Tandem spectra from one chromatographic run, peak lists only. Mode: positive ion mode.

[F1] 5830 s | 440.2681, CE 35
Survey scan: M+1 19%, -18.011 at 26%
strong (>30%): 422.1828
medium (5-30%): 423.0803 421.2005 405.0060 387.4169 384.2781 379.3347 368.4533 353.4028 346.2603 341.9949 340.2216 285.0613 187.0379

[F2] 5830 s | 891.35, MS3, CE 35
strong (>30%): 787.4241 611.2039 520.6915
medium (5-30%): 683.4537 431.1818 375.2896 264.4403

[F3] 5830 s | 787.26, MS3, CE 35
strong (>30%): 683.1960 556.3735 507.2822 445.4857 419.1765 417.1869 373.1801
medium (5-30%): 681.3984 401.2083 383.1382 297.0343

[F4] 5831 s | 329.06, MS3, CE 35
strong (>30%): 273.0062 268.7397
medium (5-30%): 259.3032 216.7068 212.9731

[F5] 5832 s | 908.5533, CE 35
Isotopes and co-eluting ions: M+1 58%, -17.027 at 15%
strong (>30%): 892.3814 891.5472 788.4138
medium (5-30%): 787.2724 506.1020 478.3027 477.4124 329.2761
weak (<5%): 848.4897 743.0226 700.1722 684.4237 373.0022 355.1919

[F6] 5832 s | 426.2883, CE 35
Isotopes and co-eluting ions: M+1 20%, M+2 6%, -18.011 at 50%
strong (>30%): 409.3301 408.2390 377.2698
medium (5-30%): 407.2399 398.3334 391.1137 390.1211 366.2491 357.9051 339.1716 328.0155 297.2443 284.9741 281.2658

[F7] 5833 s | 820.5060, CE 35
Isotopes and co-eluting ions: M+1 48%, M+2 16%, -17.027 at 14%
strong (>30%): 803.3891 699.3559
medium (5-30%): 759.5053 595.1712 477.2003
weak (<5%): 655.4835 401.2581 371.1921 353.1691 329.2057 309.1378

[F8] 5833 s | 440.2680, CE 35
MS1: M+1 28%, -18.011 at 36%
strong (>30%): 422.3217 421.4111 405.0628
medium (5-30%): 423.2329 391.3592 387.2646 353.4286 352.6814 281.1060 277.0279 258.3000 227.0146 155.1575 146.8661

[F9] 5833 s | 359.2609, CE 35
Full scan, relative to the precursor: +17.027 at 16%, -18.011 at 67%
strong (>30%): 341.2919
medium (5-30%): 265.2193 251.2597
weak (<5%): 342.1608 323.2529 315.3203 247.2598

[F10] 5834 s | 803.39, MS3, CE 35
strong (>30%): 699.2756
medium (5-30%): 759.3354 680.9205 655.1689 595.2172 551.6013 477.3307 463.2682 373.4245 357.1828 329.5171 328.9030 269.2895 267.1281

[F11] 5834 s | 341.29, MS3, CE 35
strong (>30%): 323.1422 251.4109 233.2475 149.1776
medium (5-30%): 325.2910 297.2879 247.2521 207.2169 204.8081 176.8719 173.0071 150.9295 145.1414 121.1322

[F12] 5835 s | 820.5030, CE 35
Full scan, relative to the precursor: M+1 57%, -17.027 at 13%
strong (>30%): 803.2836 699.2372
medium (5-30%): 595.1785 477.2869 329.2035
weak (<5%): 681.0776 655.2593 611.3005 593.2852 567.3920 521.2935 507.3259 353.2220

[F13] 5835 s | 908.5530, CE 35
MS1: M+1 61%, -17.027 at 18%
strong (>30%): 892.3413 891.4011 788.3302 787.3154
medium (5-30%): 684.3275 612.3716 478.3958 330.2403 329.1839
weak (<5%): 848.3776 786.4631 744.5424 477.4041 315.2483

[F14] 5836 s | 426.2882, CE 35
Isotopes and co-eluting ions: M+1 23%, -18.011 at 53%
strong (>30%): 408.2513 381.0201 230.0354 193.1241 186.0724
medium (5-30%): 378.4162 366.2762 357.2904 340.2084 282.0915 264.2928 263.1238 245.2725 152.0285

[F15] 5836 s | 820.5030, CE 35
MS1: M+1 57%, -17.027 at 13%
strong (>30%): 804.3082 803.2676 699.2898
medium (5-30%): 759.3810 700.3202 697.4933 612.3546 595.2079 265.2318
weak (<5%): 656.2497 596.2821 477.4464 463.4872 313.1948

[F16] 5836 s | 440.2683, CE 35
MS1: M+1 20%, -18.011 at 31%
strong (>30%): 423.1599 422.2118
medium (5-30%): 425.1186 424.0370 404.8885 396.3833 393.7880 387.0192 383.9245 295.0955 245.0460 188.9670 169.1840 127.0806

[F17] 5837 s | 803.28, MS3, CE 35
strong (>30%): 699.2645
medium (5-30%): 784.5462 756.8808 595.1823 463.7328 269.3670
weak (<5%): 402.0264

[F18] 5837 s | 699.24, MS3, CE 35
strong (>30%): 595.3177
medium (5-30%): 680.9710 593.4149 577.3894 551.5456 491.3125 489.3865 443.3782 417.0982 397.0203 373.2362 353.1282 328.6935 278.8582

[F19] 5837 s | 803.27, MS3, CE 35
strong (>30%): 785.1744 699.9197 699.2051 610.9821 594.9257 353.1677 329.3046

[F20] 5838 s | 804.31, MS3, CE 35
strong (>30%): 700.2203 699.2415
medium (5-30%): 715.1454 655.8893 628.2313 596.3167 595.4126 578.1971 508.4493 459.2952 445.3727 427.3943 357.1660 329.3507

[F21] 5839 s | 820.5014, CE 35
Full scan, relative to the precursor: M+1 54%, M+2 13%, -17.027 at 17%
strong (>30%): 803.2451 699.3335
medium (5-30%): 595.3508 477.1933
weak (<5%): 759.4349 655.3115 611.2470 567.2272 373.1715 353.0808 329.2492 251.2208

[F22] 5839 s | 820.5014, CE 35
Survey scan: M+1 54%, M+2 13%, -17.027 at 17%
strong (>30%): 804.3807 803.3984 700.2701 699.3110
medium (5-30%): 715.5826 655.0764 596.5884 595.2834 477.5147 416.9072 354.4188 330.3087
weak (<5%): 400.3010 353.1010

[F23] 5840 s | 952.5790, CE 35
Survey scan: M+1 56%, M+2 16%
strong (>30%): 935.3669 528.5140
medium (5-30%): 831.7378

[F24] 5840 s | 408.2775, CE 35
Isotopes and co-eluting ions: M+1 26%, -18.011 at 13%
strong (>30%): 391.2914 377.1422 277.1203 191.0358
medium (5-30%): 367.2815 359.0724 337.3126 332.3880 287.2147 263.0994 257.2497 229.0197 217.2286 147.1267

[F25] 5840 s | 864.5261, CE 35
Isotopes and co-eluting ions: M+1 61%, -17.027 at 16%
strong (>30%): 849.3356 848.3249 745.2933 744.3276
medium (5-30%): 761.3271 743.4935 693.7508 639.9208 479.2569 478.1339 420.2297 402.2141 311.2859 253.0815

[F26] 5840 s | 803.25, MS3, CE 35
strong (>30%): 699.1337 681.1735 595.2638
medium (5-30%): 433.2211

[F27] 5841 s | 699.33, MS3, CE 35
strong (>30%): 595.4067
medium (5-30%): 611.1649 507.1944 435.1068 400.9187 353.2636 299.2102

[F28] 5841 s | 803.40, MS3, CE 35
strong (>30%): 784.8262 699.3427 547.4155 523.0565 487.4882 443.1537 329.0912
medium (5-30%): 697.1647 688.2267 595.2751 415.3658 375.0693 355.2878 253.3465

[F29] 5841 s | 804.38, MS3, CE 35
strong (>30%): 700.5253 699.4046
medium (5-30%): 786.3182 656.6557 477.3710 329.4611 311.2245
weak (<5%): 611.4641 596.4507 233.1989

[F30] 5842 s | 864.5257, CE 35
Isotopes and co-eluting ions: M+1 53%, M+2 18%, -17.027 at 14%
strong (>30%): 847.3354 743.3148
medium (5-30%): 477.1625 329.2407
weak (<5%): 759.2303 655.2770 639.2449 521.1635 463.2706 416.9750 373.3352 251.2189

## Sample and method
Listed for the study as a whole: food metagenome, blank sample
Mass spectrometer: LTQ-FT (Thermo Fisher Scientific)
Sample: organism: food metagenome; food: Yogurt
Title: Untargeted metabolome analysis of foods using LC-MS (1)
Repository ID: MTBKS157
